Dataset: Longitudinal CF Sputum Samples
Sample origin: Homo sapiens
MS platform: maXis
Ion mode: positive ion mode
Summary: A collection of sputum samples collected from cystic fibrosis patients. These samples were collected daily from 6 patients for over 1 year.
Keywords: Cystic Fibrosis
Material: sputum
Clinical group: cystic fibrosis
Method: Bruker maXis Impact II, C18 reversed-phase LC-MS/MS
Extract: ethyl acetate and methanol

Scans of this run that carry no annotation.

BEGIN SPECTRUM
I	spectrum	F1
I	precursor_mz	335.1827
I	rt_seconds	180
Mass | height
320.1355 | 31
281.1234 | 100
264.1094 | 22
263.1135 | 39
253.1276 | 30
235.1160 | 26
209.1025 | 23
188.0695 | 34
136.0735 | 30
129.1003 | 68
120.0758 | 29
120.0632 | 25
110.0676 | 78
102.0507 | 25
86.0914 | 46
84.0768 | 60
72.0744 | 26
70.0605 | 24
END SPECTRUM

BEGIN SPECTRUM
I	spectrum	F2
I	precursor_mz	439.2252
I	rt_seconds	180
Mass | height
396.1541 | 16
378.1415 | 13
356.1455 | 20
354.1729 | 18
267.1086 | 23
239.1129 | 9
235.1189 | 11
227.1013 | 27
221.1032 | 16
215.1378 | 44
199.1067 | 17
156.0748 | 9
143.1156 | 36
129.0989 | 13
120.0779 | 11
110.0673 | 100
72.0756 | 25
70.0601 | 36
END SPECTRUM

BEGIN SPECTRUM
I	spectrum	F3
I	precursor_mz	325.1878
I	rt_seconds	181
Mass | height
310.1786 | 12
269.1234 | 17
268.1747 | 23
244.1271 | 13
213.1241 | 17
199.1058 | 26
157.1324 | 12
141.0999 | 23
136.0731 | 17
129.0988 | 57
115.0842 | 13
112.0851 | 24
110.0673 | 22
102.0516 | 15
86.0913 | 100
84.0762 | 46
84.0396 | 12
70.0597 | 78
END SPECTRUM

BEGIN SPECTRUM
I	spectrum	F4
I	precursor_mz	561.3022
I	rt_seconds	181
Mass | height
408.2297 | 24
407.2308 | 76
349.1861 | 38
310.1763 | 86
266.1150 | 28
252.1338 | 49
245.1150 | 17
213.1221 | 63
203.1001 | 23
195.1114 | 29
173.0893 | 20
167.1157 | 20
155.0792 | 100
129.0983 | 25
127.0833 | 52
126.0522 | 24
86.0917 | 21
70.0604 | 38
END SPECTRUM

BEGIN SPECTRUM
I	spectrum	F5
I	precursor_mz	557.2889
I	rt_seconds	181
Mass | height
407.2308 | 48
310.1771 | 58
266.1143 | 83
252.1352 | 49
244.1275 | 48
226.1181 | 33
213.1228 | 65
203.1005 | 30
183.0744 | 27
173.0883 | 29
155.0802 | 100
136.0722 | 70
129.0993 | 74
127.0828 | 62
126.0528 | 32
110.0664 | 30
84.0752 | 26
70.0598 | 53
END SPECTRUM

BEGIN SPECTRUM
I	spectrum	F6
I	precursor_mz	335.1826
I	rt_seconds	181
Mass | height
320.1365 | 24
281.1247 | 100
264.0988 | 22
263.1152 | 38
253.1271 | 13
235.1174 | 18
188.0711 | 29
136.0735 | 17
129.1001 | 36
124.0844 | 46
120.0781 | 33
110.0665 | 42
102.0506 | 18
86.0925 | 26
84.0755 | 53
84.0403 | 17
72.0772 | 15
70.0603 | 33
END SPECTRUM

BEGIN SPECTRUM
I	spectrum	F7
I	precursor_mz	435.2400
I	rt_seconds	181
Mass | height
396.1533 | 26
325.1897 | 26
244.1676 | 53
231.0967 | 51
227.1008 | 24
215.1386 | 57
203.1022 | 70
199.1069 | 23
143.1155 | 26
140.0676 | 26
136.0730 | 24
129.1001 | 30
110.0672 | 100
102.0506 | 34
86.0922 | 22
84.0394 | 22
72.0758 | 27
70.0594 | 46
END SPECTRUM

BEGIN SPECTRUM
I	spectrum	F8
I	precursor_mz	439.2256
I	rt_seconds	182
Mass | height
424.1467 | 11
396.1524 | 15
378.1428 | 11
356.1460 | 20
354.1731 | 13
267.1090 | 21
249.0974 | 8
239.1133 | 8
227.1020 | 26
221.1033 | 20
215.1380 | 49
199.1063 | 21
171.1104 | 9
162.1005 | 8
143.1156 | 25
110.0676 | 100
72.0757 | 36
70.0601 | 34
END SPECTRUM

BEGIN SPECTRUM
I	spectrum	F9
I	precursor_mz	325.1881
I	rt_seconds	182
Mass | height
286.1520 | 13
269.1259 | 12
227.1027 | 17
213.1220 | 18
199.1070 | 21
175.1166 | 12
157.1287 | 12
157.1057 | 13
141.0979 | 14
136.0735 | 14
129.0992 | 65
129.0630 | 12
120.0784 | 22
115.0819 | 21
110.0664 | 25
86.0920 | 100
84.0768 | 57
70.0595 | 71
END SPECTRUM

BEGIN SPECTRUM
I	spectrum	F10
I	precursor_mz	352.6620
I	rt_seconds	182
Mass | height
340.1534 | 16
314.1364 | 31
275.1255 | 57
258.0984 | 34
247.1287 | 10
239.1147 | 11
202.1088 | 16
165.0537 | 19
138.0644 | 18
136.0723 | 54
129.1000 | 14
124.0659 | 15
123.0426 | 12
120.0775 | 78
119.0455 | 10
110.0671 | 100
86.0914 | 10
70.0594 | 11
END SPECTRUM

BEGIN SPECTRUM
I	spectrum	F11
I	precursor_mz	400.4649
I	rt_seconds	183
Mass | height
286.1495 | 46
203.1015 | 36
197.1271 | 19
195.0761 | 19
183.1462 | 45
173.0903 | 29
159.0750 | 19
140.0712 | 21
136.0729 | 20
129.0989 | 98
112.0820 | 21
110.0671 | 45
102.0502 | 44
86.0920 | 53
84.0758 | 71
84.0390 | 31
74.0546 | 22
70.0596 | 100
END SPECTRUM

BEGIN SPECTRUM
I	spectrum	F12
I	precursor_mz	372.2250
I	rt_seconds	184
Mass | height
258.1453 | 7
241.1358 | 4
240.1336 | 14
200.1373 | 5
185.1285 | 4
152.1400 | 4
139.0846 | 4
136.0722 | 6
130.1011 | 12
129.0994 | 100
120.0760 | 6
111.0884 | 4
110.0677 | 11
102.0498 | 4
86.0918 | 20
84.0758 | 40
84.0401 | 6
70.0613 | 4
END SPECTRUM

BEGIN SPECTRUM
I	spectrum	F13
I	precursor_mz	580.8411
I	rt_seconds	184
Mass | height
468.2448 | 26
351.1660 | 40
339.2034 | 43
321.1923 | 25
240.1349 | 57
227.1009 | 31
186.1228 | 26
155.0807 | 25
136.0731 | 19
129.0992 | 100
127.0827 | 29
116.0684 | 32
115.0825 | 24
110.0668 | 33
102.0514 | 17
86.0928 | 20
84.0761 | 38
70.0601 | 32
END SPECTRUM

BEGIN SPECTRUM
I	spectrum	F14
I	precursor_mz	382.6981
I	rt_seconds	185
Mass | height
254.1488 | 18
251.1492 | 16
249.0989 | 19
240.1345 | 20
223.1567 | 34
221.1032 | 59
173.1272 | 25
136.0738 | 27
129.1001 | 100
120.0763 | 29
113.0683 | 19
110.0678 | 99
104.0488 | 23
102.0503 | 17
86.0921 | 48
84.0761 | 43
84.0399 | 14
70.0596 | 25
END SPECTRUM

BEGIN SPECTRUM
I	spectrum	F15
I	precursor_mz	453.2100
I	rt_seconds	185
Mass | height
269.1133 | 46
240.1337 | 30
229.1531 | 23
223.1082 | 30
193.0963 | 29
185.1266 | 35
182.0800 | 71
159.0744 | 21
157.1295 | 32
156.0740 | 25
136.0733 | 100
129.0993 | 80
120.0778 | 51
110.0671 | 61
102.0505 | 21
86.0919 | 64
84.0760 | 41
70.0589 | 31
END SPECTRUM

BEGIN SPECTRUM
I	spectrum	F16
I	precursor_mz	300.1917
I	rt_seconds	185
Mass | height
175.1150 | 5
158.1355 | 7
157.1313 | 66
156.0779 | 6
130.0917 | 6
130.0582 | 6
129.0992 | 35
120.0780 | 23
116.0674 | 97
115.0871 | 5
111.0782 | 5
110.0669 | 36
102.0523 | 5
87.0959 | 6
86.0917 | 100
84.0763 | 23
84.0411 | 6
70.0605 | 25
END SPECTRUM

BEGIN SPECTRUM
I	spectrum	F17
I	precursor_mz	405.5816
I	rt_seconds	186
Mass | height
269.1255 | 9
227.1023 | 9
203.1010 | 21
199.1064 | 8
197.1625 | 30
155.1163 | 11
136.0729 | 20
129.0986 | 100
120.0768 | 35
115.0845 | 14
112.0826 | 12
110.0686 | 24
86.0922 | 69
85.0788 | 9
84.0761 | 83
84.0400 | 14
72.0750 | 14
70.0599 | 45
END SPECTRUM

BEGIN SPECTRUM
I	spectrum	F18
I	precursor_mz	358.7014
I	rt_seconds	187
Mass | height
357.1890 | 27
286.1526 | 20
269.1251 | 21
215.1382 | 100
197.1274 | 47
129.0994 | 30
129.0633 | 19
120.0778 | 25
118.0827 | 18
116.0680 | 60
115.0817 | 18
112.0834 | 26
102.0509 | 49
86.0913 | 63
84.0761 | 24
84.0406 | 27
72.0756 | 24
70.0598 | 32
END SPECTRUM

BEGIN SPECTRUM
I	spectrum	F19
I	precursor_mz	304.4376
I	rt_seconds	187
Mass | height
269.1295 | 9
268.1800 | 7
266.1634 | 6
231.1197 | 7
214.1888 | 10
199.1095 | 9
197.1659 | 13
166.0898 | 6
157.1056 | 7
136.0743 | 17
129.0992 | 100
120.0774 | 24
110.0663 | 32
87.0944 | 7
86.0922 | 37
85.0807 | 8
84.0764 | 66
70.0603 | 31
END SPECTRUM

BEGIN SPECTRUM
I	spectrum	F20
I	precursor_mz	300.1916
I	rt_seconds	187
Mass | height
221.1042 | 8
197.1035 | 9
159.0898 | 12
157.1322 | 59
136.0704 | 14
132.0979 | 8
129.0992 | 43
120.0762 | 21
116.0677 | 47
115.0831 | 8
112.0833 | 16
110.0673 | 41
87.0984 | 8
86.0921 | 100
84.0760 | 28
84.0405 | 10
72.0755 | 9
70.0586 | 15
END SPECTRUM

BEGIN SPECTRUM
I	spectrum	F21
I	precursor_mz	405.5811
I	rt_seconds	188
Mass | height
209.0912 | 13
203.1012 | 65
177.0986 | 15
145.0945 | 15
136.0732 | 30
129.0985 | 100
120.0770 | 72
118.0823 | 13
116.0664 | 16
115.0839 | 19
110.0675 | 32
102.0510 | 22
101.0658 | 14
86.0907 | 60
84.0764 | 47
84.0401 | 37
72.0759 | 22
70.0601 | 65
END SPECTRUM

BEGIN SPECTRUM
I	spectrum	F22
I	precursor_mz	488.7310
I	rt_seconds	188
Mass | height
243.1366 | 27
231.0963 | 21
229.1556 | 34
229.1168 | 33
215.1392 | 52
201.1237 | 40
187.0718 | 23
183.1116 | 22
167.0793 | 22
136.0722 | 26
129.0992 | 63
129.0618 | 21
120.0770 | 100
110.0662 | 29
102.0503 | 55
86.0917 | 85
84.0753 | 35
70.0592 | 36
END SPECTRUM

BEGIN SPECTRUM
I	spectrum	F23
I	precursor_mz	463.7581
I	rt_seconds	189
Mass | height
357.1883 | 16
340.1599 | 25
216.1398 | 13
215.1384 | 100
202.0826 | 14
201.0865 | 31
174.0867 | 16
173.1277 | 13
173.0926 | 24
136.0731 | 24
129.1000 | 39
129.0628 | 12
120.0774 | 20
110.0677 | 43
102.0512 | 21
86.0918 | 36
84.0761 | 28
70.0606 | 47
END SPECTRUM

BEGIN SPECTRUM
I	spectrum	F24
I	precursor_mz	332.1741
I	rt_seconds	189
Mass | height
254.1490 | 24
187.1429 | 68
174.1290 | 14
173.1260 | 100
136.0729 | 12
129.0993 | 94
128.1047 | 17
121.0800 | 43
120.0774 | 92
116.0675 | 13
110.0681 | 31
104.0500 | 17
101.0661 | 26
86.0920 | 48
84.0758 | 40
84.0394 | 22
74.0553 | 20
72.0755 | 13
END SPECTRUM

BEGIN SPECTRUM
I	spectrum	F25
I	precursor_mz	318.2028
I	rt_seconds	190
Mass | height
240.1332 | 6
231.1692 | 8
174.1298 | 13
173.1268 | 100
159.1103 | 32
159.0568 | 5
136.0703 | 7
129.0999 | 46
128.1037 | 8
120.0768 | 15
116.0676 | 7
110.0676 | 20
102.0504 | 5
88.0338 | 5
86.0919 | 62
84.0764 | 18
72.0770 | 9
70.0605 | 9
END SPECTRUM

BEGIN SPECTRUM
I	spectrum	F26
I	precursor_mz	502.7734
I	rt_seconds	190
Mass | height
313.1883 | 23
299.1699 | 27
229.1548 | 39
213.1586 | 29
189.1232 | 18
187.1069 | 100
185.1628 | 33
185.1281 | 31
172.1073 | 17
157.1316 | 59
155.0785 | 22
129.0997 | 31
118.0827 | 30
110.0676 | 21
101.0662 | 48
86.0917 | 70
84.0398 | 33
70.0603 | 32
END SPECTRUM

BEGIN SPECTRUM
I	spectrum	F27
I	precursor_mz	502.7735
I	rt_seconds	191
Mass | height
474.2304 | 23
446.2377 | 18
299.1712 | 22
288.1573 | 14
280.1645 | 15
213.1597 | 34
189.1228 | 13
187.1062 | 100
185.1636 | 37
185.1277 | 15
157.1313 | 41
129.0996 | 34
118.0824 | 19
110.0677 | 15
101.0664 | 35
86.0917 | 56
84.0399 | 28
70.0600 | 15
END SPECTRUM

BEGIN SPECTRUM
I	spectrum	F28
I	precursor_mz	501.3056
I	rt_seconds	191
Mass | height
474.2313 | 26
446.2343 | 21
345.1884 | 19
313.1862 | 18
299.1726 | 18
288.1566 | 19
213.1576 | 34
187.1064 | 100
185.1627 | 37
185.1261 | 18
157.1320 | 29
129.0995 | 27
118.0835 | 18
101.0668 | 32
86.0919 | 61
84.0760 | 18
84.0396 | 26
70.0600 | 23
END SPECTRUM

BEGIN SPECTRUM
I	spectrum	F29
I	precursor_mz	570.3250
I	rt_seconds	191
Mass | height
356.1938 | 8
328.2004 | 15
286.1735 | 6
285.1597 | 9
257.1236 | 21
229.1301 | 19
228.1333 | 6
216.1417 | 9
215.1388 | 100
186.0851 | 14
183.1114 | 12
157.0955 | 8
155.0794 | 5
129.0998 | 10
120.0782 | 10
110.0683 | 11
86.0916 | 7
70.0597 | 8
END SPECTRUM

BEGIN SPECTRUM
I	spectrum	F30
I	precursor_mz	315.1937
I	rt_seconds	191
Mass | height
201.1225 | 8
197.1286 | 10
186.1246 | 8
173.1266 | 95
164.1150 | 10
159.1104 | 18
156.0727 | 9
136.0735 | 16
129.0997 | 79
120.0782 | 48
110.0674 | 72
102.0501 | 9
88.0350 | 8
86.0921 | 100
84.0756 | 43
84.0405 | 14
72.0756 | 21
70.0603 | 16
END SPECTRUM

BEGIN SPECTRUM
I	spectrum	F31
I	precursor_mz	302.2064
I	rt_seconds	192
Mass | height
253.1669 | 10
231.1702 | 9
189.1225 | 8
185.1269 | 8
173.1271 | 10
158.1333 | 8
157.1309 | 32
143.1152 | 36
136.0724 | 12
132.0992 | 9
130.0842 | 9
129.0987 | 26
120.0776 | 17
116.0674 | 8
110.0692 | 13
86.0915 | 100
84.0763 | 19
72.0751 | 20
END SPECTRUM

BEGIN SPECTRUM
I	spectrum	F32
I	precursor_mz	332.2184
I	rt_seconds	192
Mass | height
231.1697 | 11
201.1230 | 8
188.1477 | 10
187.1429 | 82
173.1273 | 100
159.0894 | 8
154.0850 | 8
143.1158 | 8
129.0996 | 34
128.1040 | 15
120.0773 | 29
110.0676 | 11
101.0669 | 20
86.0916 | 41
84.0760 | 17
84.0391 | 11
74.0562 | 8
72.0757 | 21
END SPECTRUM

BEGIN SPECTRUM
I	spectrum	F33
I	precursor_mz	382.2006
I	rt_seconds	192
Mass | height
223.1558 | 7
223.1078 | 6
201.1252 | 10
182.0813 | 10
174.1320 | 12
173.1275 | 100
155.0824 | 6
147.1118 | 7
136.0730 | 56
130.1017 | 6
129.0990 | 21
128.1046 | 8
127.0851 | 15
120.0766 | 12
110.0679 | 17
86.0917 | 55
84.0762 | 20
70.0599 | 14
END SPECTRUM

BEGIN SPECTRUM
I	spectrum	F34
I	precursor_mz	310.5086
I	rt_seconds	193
Mass | height
260.2006 | 7
240.1307 | 7
226.1553 | 16
197.1030 | 7
147.1122 | 10
141.0997 | 8
130.0840 | 8
129.1005 | 53
121.0798 | 7
120.0778 | 100
112.0818 | 7
110.0686 | 12
103.0501 | 11
102.0513 | 11
86.0921 | 28
84.0761 | 44
84.0386 | 14
70.0597 | 29
END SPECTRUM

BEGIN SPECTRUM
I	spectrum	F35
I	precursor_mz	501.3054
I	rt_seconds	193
Mass | height
313.1841 | 12
299.1729 | 20
242.1501 | 13
213.1594 | 25
200.1016 | 16
187.1059 | 100
185.1638 | 50
185.1281 | 13
157.1312 | 31
155.0806 | 15
154.0938 | 12
129.0992 | 19
118.0829 | 12
101.0670 | 25
86.0919 | 59
84.0392 | 14
72.0757 | 14
70.0597 | 14
END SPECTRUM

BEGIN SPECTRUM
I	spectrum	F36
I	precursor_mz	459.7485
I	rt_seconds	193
Mass | height
269.1276 | 6
217.1171 | 9
216.1402 | 14
215.1380 | 100
201.1224 | 8
175.1071 | 8
173.0909 | 9
136.0745 | 6
132.0983 | 6
130.0836 | 12
129.0991 | 17
110.0679 | 7
102.0518 | 7
86.0923 | 22
84.0765 | 11
84.0395 | 8
72.0762 | 10
70.0599 | 20
END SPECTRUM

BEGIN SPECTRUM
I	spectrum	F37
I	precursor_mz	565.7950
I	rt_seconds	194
Mass | height
565.7962 | 20
557.2773 | 25
515.2237 | 33
451.2332 | 38
386.1765 | 25
243.1416 | 19
231.0973 | 21
226.1180 | 65
175.0887 | 22
136.0732 | 20
129.0987 | 100
120.0785 | 25
115.0826 | 22
110.0683 | 29
102.0499 | 23
86.0918 | 72
84.0754 | 25
70.0602 | 25
END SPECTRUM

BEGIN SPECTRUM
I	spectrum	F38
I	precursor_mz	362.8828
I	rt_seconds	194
Mass | height
251.1508 | 9
227.1028 | 11
216.1398 | 10
215.1374 | 19
214.1288 | 10
199.1088 | 12
187.1448 | 12
141.1003 | 13
136.0727 | 21
129.0994 | 41
120.0778 | 27
116.0664 | 11
115.0818 | 9
110.0684 | 34
102.0514 | 14
86.0921 | 100
84.0761 | 27
70.0600 | 44
END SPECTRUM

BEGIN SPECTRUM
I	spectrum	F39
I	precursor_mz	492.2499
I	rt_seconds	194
Mass | height
243.1352 | 59
242.1503 | 50
230.1135 | 62
201.1221 | 35
197.1266 | 42
160.0788 | 41
136.0741 | 27
129.0989 | 62
120.0766 | 34
119.0789 | 45
110.0677 | 38
104.0478 | 32
102.0509 | 32
101.0666 | 27
86.0920 | 100
84.0764 | 28
84.0398 | 38
70.0606 | 38
END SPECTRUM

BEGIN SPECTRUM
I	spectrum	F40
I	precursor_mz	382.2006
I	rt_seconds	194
Mass | height
229.1534 | 4
223.1045 | 6
201.1188 | 4
182.0789 | 6
174.1312 | 7
173.1270 | 100
165.0521 | 14
155.0805 | 6
136.0730 | 38
129.0997 | 18
128.1045 | 4
127.0829 | 11
120.0788 | 11
110.0673 | 16
87.0513 | 6
86.0921 | 47
84.0767 | 17
70.0594 | 10
END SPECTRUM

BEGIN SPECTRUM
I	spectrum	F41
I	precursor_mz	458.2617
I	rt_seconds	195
Mass | height
230.0784 | 4
216.1407 | 10
215.1387 | 100
201.1232 | 5
197.1276 | 3
169.1322 | 5
145.0578 | 6
136.0733 | 8
132.1000 | 4
129.0990 | 17
120.0767 | 7
110.0672 | 9
102.0497 | 4
86.0919 | 27
84.0767 | 8
84.0388 | 6
72.0754 | 18
70.0601 | 39
END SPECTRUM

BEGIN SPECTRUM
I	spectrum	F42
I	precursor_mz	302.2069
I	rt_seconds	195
Mass | height
231.1687 | 10
188.0687 | 39
170.0576 | 12
159.0896 | 53
157.1311 | 50
144.0789 | 11
143.1149 | 15
132.0990 | 9
132.0786 | 17
130.0840 | 8
130.0625 | 10
129.0993 | 26
120.0761 | 15
110.0665 | 11
86.0917 | 100
84.0768 | 14
84.0403 | 8
72.0755 | 15
END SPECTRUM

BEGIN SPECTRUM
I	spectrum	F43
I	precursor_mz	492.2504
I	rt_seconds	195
Mass | height
243.1334 | 54
242.1497 | 61
230.1135 | 100
197.1281 | 49
195.0809 | 39
160.0774 | 42
136.0735 | 29
132.0994 | 43
129.0985 | 52
120.0782 | 44
119.0779 | 67
110.0676 | 80
104.0481 | 35
101.0669 | 42
86.0918 | 97
84.0770 | 27
84.0394 | 46
70.0597 | 26
END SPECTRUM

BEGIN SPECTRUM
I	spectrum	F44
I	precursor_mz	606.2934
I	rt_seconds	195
Mass | height
357.1830 | 22
356.1921 | 34
294.1436 | 37
244.0932 | 39
243.1095 | 21
233.0960 | 24
229.1190 | 23
226.0816 | 27
212.0966 | 24
205.1006 | 100
201.1243 | 28
187.1058 | 35
157.0954 | 64
129.0993 | 39
110.0669 | 34
101.0665 | 65
86.0918 | 49
84.0396 | 28
END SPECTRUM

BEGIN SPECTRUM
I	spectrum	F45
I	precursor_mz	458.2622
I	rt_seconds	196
Mass | height
244.1308 | 3
216.1418 | 11
215.1381 | 100
201.1236 | 3
173.1264 | 3
169.1307 | 4
145.0583 | 5
136.0745 | 8
129.0992 | 13
120.0769 | 4
110.0679 | 4
102.0510 | 4
86.0914 | 18
84.0761 | 5
84.0405 | 4
72.0757 | 7
71.0649 | 3
70.0599 | 27
END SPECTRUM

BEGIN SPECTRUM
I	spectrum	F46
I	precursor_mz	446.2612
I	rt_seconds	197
Mass | height
217.0828 | 28
216.0959 | 23
201.1222 | 34
198.0856 | 38
189.0844 | 33
188.1003 | 31
171.0734 | 20
143.0788 | 24
136.0725 | 42
132.0983 | 22
129.0990 | 100
129.0631 | 24
120.0770 | 45
110.0675 | 74
86.0921 | 91
84.0750 | 30
72.0753 | 38
70.0600 | 29
END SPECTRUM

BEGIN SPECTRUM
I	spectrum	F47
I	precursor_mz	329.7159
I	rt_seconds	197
Mass | height
327.2142 | 6
299.2202 | 6
229.1548 | 12
215.1392 | 8
214.1312 | 7
197.1022 | 15
136.0725 | 100
129.0998 | 10
120.0773 | 12
119.0456 | 12
112.0842 | 6
110.0673 | 10
91.0505 | 5
86.0914 | 25
84.0763 | 9
84.0411 | 7
72.0754 | 6
70.0595 | 11
END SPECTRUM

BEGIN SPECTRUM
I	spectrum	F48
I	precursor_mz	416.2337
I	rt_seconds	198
Mass | height
202.0806 | 20
201.1244 | 14
187.1414 | 58
187.0706 | 20
186.1231 | 20
143.1163 | 14
132.0989 | 20
129.0991 | 92
120.0772 | 22
118.0817 | 24
110.0670 | 48
102.0512 | 16
101.0663 | 26
86.0918 | 100
84.0769 | 36
84.0389 | 18
72.0752 | 31
70.0599 | 16
END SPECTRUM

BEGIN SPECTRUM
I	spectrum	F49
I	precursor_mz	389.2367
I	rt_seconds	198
Mass | height
244.1327 | 16
175.1162 | 12
159.0874 | 14
143.1145 | 22
141.1034 | 12
136.0718 | 47
132.0985 | 19
129.0993 | 100
120.0775 | 52
116.0667 | 41
115.0846 | 16
112.0810 | 14
110.0690 | 36
86.0923 | 99
84.0760 | 58
84.0398 | 27
72.0760 | 27
70.0608 | 38
END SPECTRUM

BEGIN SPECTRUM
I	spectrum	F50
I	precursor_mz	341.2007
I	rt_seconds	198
Mass | height
338.1461 | 24
281.1251 | 62
264.1016 | 16
253.1297 | 22
235.1169 | 29
209.1033 | 27
180.0726 | 16
136.0729 | 27
129.0997 | 75
124.0826 | 100
120.0763 | 35
112.0808 | 17
110.0695 | 32
86.0920 | 83
84.0753 | 47
84.0396 | 21
72.0737 | 21
70.0601 | 34
END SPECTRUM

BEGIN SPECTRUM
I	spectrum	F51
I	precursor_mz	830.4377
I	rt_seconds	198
Mass | height
830.4460 | 13
714.3690 | 16
601.2988 | 20
528.2805 | 16
486.2715 | 21
429.2099 | 50
401.2161 | 13
387.2017 | 20
331.1392 | 14
330.1410 | 100
302.1364 | 12
273.1476 | 14
228.1343 | 15
219.1042 | 13
202.0804 | 23
186.1202 | 20
129.0984 | 33
101.0654 | 14
END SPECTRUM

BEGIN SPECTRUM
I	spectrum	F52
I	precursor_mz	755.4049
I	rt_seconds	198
Mass | height
498.3061 | 20
438.2359 | 16
413.2149 | 42
396.1828 | 17
385.2202 | 24
368.1946 | 16
343.1988 | 38
327.1995 | 18
325.1528 | 27
285.1550 | 16
243.1319 | 17
243.1073 | 20
231.1131 | 17
230.1131 | 100
214.1172 | 23
200.1028 | 21
129.0986 | 23
70.0603 | 16
END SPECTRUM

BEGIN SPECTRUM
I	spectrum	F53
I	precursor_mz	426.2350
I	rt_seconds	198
Mass | height
203.1025 | 14
201.1187 | 18
185.1636 | 20
183.1461 | 18
183.1138 | 11
173.0919 | 13
169.0985 | 12
159.0729 | 12
141.0977 | 12
136.0723 | 42
129.0998 | 76
120.0770 | 43
110.0675 | 46
102.0501 | 23
86.0917 | 100
84.0757 | 29
84.0394 | 18
70.0594 | 24
END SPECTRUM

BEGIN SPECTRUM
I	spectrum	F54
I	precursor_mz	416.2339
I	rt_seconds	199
Mass | height
311.1379 | 17
202.0802 | 16
201.1227 | 24
187.1431 | 67
186.1235 | 25
183.1122 | 15
157.1309 | 19
129.0995 | 84
120.0775 | 16
118.0834 | 23
110.0678 | 17
102.0513 | 15
101.0681 | 23
87.0508 | 20
86.0921 | 100
84.0760 | 33
84.0386 | 15
72.0762 | 16
END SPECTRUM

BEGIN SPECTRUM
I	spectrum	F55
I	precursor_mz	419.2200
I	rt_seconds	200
Mass | height
305.1610 | 14
260.1392 | 11
187.1430 | 100
173.1248 | 10
172.0702 | 20
142.1187 | 20
136.0727 | 13
129.0992 | 47
127.0471 | 12
120.0776 | 41
115.0820 | 10
110.0683 | 19
101.0661 | 20
86.0913 | 85
84.0758 | 16
84.0400 | 10
74.0540 | 12
70.0597 | 11
END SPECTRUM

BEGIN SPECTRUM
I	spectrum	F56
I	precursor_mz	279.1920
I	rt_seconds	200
Mass | height
232.1391 | 9
225.1723 | 9
214.1287 | 13
213.1123 | 17
204.0427 | 42
198.1044 | 8
197.1015 | 54
186.0321 | 55
156.0089 | 60
140.0791 | 14
124.0837 | 100
115.0837 | 15
112.0827 | 11
108.0405 | 67
92.0445 | 12
86.0919 | 66
84.0762 | 10
70.0599 | 10
END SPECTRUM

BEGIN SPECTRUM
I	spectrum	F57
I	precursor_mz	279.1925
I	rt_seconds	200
Mass | height
232.1393 | 11
225.1695 | 8
214.1282 | 16
213.1134 | 19
204.0431 | 54
197.1028 | 64
186.0315 | 44
156.0091 | 57
140.0805 | 11
124.0836 | 100
122.0683 | 8
115.0832 | 18
112.0841 | 13
108.0403 | 61
95.0552 | 10
92.0453 | 13
86.0920 | 71
70.0603 | 10
END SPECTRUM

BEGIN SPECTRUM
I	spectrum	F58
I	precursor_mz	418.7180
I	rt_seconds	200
Mass | height
229.1196 | 14
228.1356 | 18
201.1210 | 14
187.1426 | 100
183.1124 | 13
175.1167 | 14
172.0690 | 14
143.1159 | 33
142.1200 | 15
136.0728 | 20
129.0990 | 41
120.0772 | 50
110.0674 | 27
102.0499 | 18
101.0659 | 25
86.0912 | 72
84.0765 | 23
84.0406 | 13
END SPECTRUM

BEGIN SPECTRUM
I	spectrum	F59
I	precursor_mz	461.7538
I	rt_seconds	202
Mass | height
441.3296 | 17
402.2470 | 18
357.2198 | 31
314.6742 | 18
299.7075 | 17
253.1667 | 21
215.1379 | 26
201.1222 | 80
182.0796 | 27
165.0524 | 30
136.0732 | 69
129.0995 | 31
120.0779 | 27
112.0820 | 27
110.0676 | 68
86.0919 | 100
84.0766 | 25
70.0596 | 28
END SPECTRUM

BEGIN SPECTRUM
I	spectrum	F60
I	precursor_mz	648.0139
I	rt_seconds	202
Mass | height
325.1884 | 18
302.1376 | 19
249.1625 | 20
243.1327 | 22
231.0975 | 92
215.1372 | 19
211.1418 | 23
203.1020 | 100
185.0871 | 18
183.1475 | 39
182.0807 | 24
169.0955 | 19
140.0683 | 25
136.0738 | 28
129.0994 | 25
102.0510 | 26
86.0912 | 54
70.0587 | 30
END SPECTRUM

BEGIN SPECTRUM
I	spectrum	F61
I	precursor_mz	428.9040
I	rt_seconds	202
Mass | height
381.2272 | 19
247.1432 | 23
246.1338 | 16
221.1295 | 16
215.1380 | 22
136.0736 | 37
133.0580 | 40
129.0997 | 100
124.0831 | 54
120.0794 | 18
112.0828 | 15
111.0702 | 17
110.0674 | 70
102.0506 | 18
86.0913 | 52
84.0760 | 68
84.0391 | 16
70.0597 | 38
END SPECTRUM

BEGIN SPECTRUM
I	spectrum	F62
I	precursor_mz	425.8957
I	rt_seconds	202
Mass | height
399.2341 | 36
381.2252 | 57
227.1058 | 18
221.1042 | 20
215.1374 | 39
197.1248 | 27
136.0729 | 70
133.0586 | 20
129.0988 | 80
124.0845 | 28
120.0786 | 37
115.0829 | 24
112.0838 | 29
110.0674 | 100
102.0510 | 19
86.0914 | 34
84.0756 | 38
70.0599 | 42
END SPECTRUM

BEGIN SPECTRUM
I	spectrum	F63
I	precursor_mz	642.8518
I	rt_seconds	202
Mass | height
548.2823 | 33
491.2631 | 13
338.1447 | 15
249.1589 | 24
247.1448 | 22
243.1365 | 13
234.1078 | 25
203.1019 | 33
201.1216 | 14
182.0794 | 23
136.0732 | 60
133.0574 | 22
129.0991 | 100
124.0823 | 27
110.0681 | 25
86.0920 | 25
84.0755 | 51
70.0610 | 16
END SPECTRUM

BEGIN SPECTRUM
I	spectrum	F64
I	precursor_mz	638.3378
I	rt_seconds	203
Mass | height
638.3380 | 15
548.2808 | 19
247.1443 | 15
227.1049 | 16
215.1389 | 100
201.1198 | 16
183.1119 | 14
155.0785 | 15
136.0726 | 38
133.0604 | 19
129.0991 | 94
124.0828 | 29
120.0789 | 19
110.0675 | 71
102.0491 | 25
86.0914 | 46
84.0771 | 36
70.0597 | 22
END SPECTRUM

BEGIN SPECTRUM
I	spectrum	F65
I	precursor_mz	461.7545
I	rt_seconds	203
Mass | height
402.2479 | 17
357.2200 | 28
314.6734 | 27
299.7051 | 18
253.1645 | 19
229.1170 | 17
201.1219 | 100
182.0803 | 28
165.0534 | 28
157.1064 | 16
136.0732 | 72
129.0995 | 28
120.0776 | 22
112.0819 | 16
110.0673 | 23
86.0914 | 86
84.0762 | 17
70.0600 | 19
END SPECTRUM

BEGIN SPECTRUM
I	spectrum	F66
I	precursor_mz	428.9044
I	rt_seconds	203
Mass | height
338.1464 | 9
281.1239 | 13
274.1532 | 9
247.1439 | 10
215.1396 | 10
211.1439 | 8
209.1035 | 9
183.1473 | 10
136.0733 | 26
133.0581 | 21
129.0993 | 100
124.0834 | 46
120.0778 | 17
110.0678 | 26
87.0500 | 8
86.0916 | 20
84.0764 | 41
70.0593 | 19
END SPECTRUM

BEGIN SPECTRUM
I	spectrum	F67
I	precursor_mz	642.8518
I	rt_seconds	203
Mass | height
642.8516 | 14
548.2863 | 20
491.2632 | 13
274.1569 | 12
247.1452 | 19
243.1353 | 13
234.1089 | 13
215.1369 | 13
203.1008 | 28
201.1228 | 13
136.0724 | 30
133.0556 | 18
129.0995 | 100
124.0829 | 30
110.0674 | 18
86.0920 | 22
84.0759 | 47
70.0612 | 23
END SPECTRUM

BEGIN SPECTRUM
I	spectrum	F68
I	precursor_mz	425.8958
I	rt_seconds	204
Mass | height
381.2227 | 15
281.1245 | 17
265.1207 | 13
215.1380 | 17
209.1001 | 14
141.1000 | 14
136.0727 | 71
133.0581 | 25
129.0987 | 100
124.0837 | 46
120.0782 | 31
112.0806 | 14
110.0668 | 61
102.0502 | 14
86.0923 | 48
84.0755 | 55
84.0399 | 13
70.0592 | 30
END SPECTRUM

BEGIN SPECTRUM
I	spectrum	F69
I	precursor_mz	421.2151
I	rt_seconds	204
Mass | height
260.1391 | 16
215.1392 | 12
201.1193 | 14
187.1419 | 13
175.1223 | 15
173.1251 | 35
159.0877 | 11
136.0726 | 98
129.0992 | 32
120.0774 | 100
115.0828 | 14
110.0676 | 39
104.0482 | 10
102.0508 | 17
86.0919 | 64
84.0764 | 24
84.0411 | 10
70.0594 | 17
END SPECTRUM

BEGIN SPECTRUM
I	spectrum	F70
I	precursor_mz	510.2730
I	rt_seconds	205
Mass | height
474.2311 | 45
457.2032 | 20
446.2341 | 32
345.1905 | 33
251.1493 | 24
227.1117 | 29
223.1545 | 36
173.0901 | 21
136.0737 | 52
129.0996 | 45
120.0772 | 55
118.0833 | 29
116.0668 | 36
110.0667 | 100
86.0918 | 71
84.0765 | 27
84.0395 | 34
72.0756 | 37
END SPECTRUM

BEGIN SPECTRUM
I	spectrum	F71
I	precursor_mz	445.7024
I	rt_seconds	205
Mass | height
416.1828 | 16
324.1458 | 22
275.1238 | 16
258.0977 | 16
201.1223 | 13
173.1278 | 27
170.0590 | 16
159.0896 | 73
136.0728 | 44
132.0773 | 26
130.0627 | 15
129.0998 | 37
120.0779 | 100
110.0682 | 63
102.0510 | 16
86.0923 | 61
84.0775 | 17
70.0599 | 18
END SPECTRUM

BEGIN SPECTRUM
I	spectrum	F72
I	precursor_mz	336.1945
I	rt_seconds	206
Mass | height
253.1675 | 12
211.1549 | 15
191.1178 | 14
166.0855 | 9
159.0895 | 20
144.0777 | 6
143.1157 | 12
136.0742 | 7
132.0768 | 6
130.0640 | 7
129.0990 | 17
120.0781 | 100
112.0804 | 7
110.0671 | 45
86.0915 | 22
84.0753 | 11
72.0761 | 8
70.0593 | 7
END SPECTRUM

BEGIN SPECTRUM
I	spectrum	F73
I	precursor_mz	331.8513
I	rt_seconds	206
Mass | height
327.2478 | 15
271.1744 | 16
232.1414 | 34
211.1543 | 13
201.1212 | 25
197.1005 | 17
136.0733 | 79
130.0627 | 15
129.0997 | 32
120.0772 | 100
119.0466 | 16
112.0824 | 18
110.0679 | 28
110.0209 | 16
86.0919 | 76
84.0769 | 52
84.0409 | 13
70.0604 | 18
END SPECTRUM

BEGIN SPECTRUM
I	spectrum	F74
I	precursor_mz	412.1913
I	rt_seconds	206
Mass | height
281.1500 | 13
268.1210 | 8
267.1175 | 31
252.1078 | 6
251.1027 | 33
222.0940 | 34
206.0792 | 8
146.0582 | 13
137.0768 | 10
136.0727 | 100
129.0988 | 19
121.0621 | 6
120.0786 | 13
110.0667 | 14
104.0475 | 16
86.0925 | 14
84.0763 | 11
70.0605 | 14
END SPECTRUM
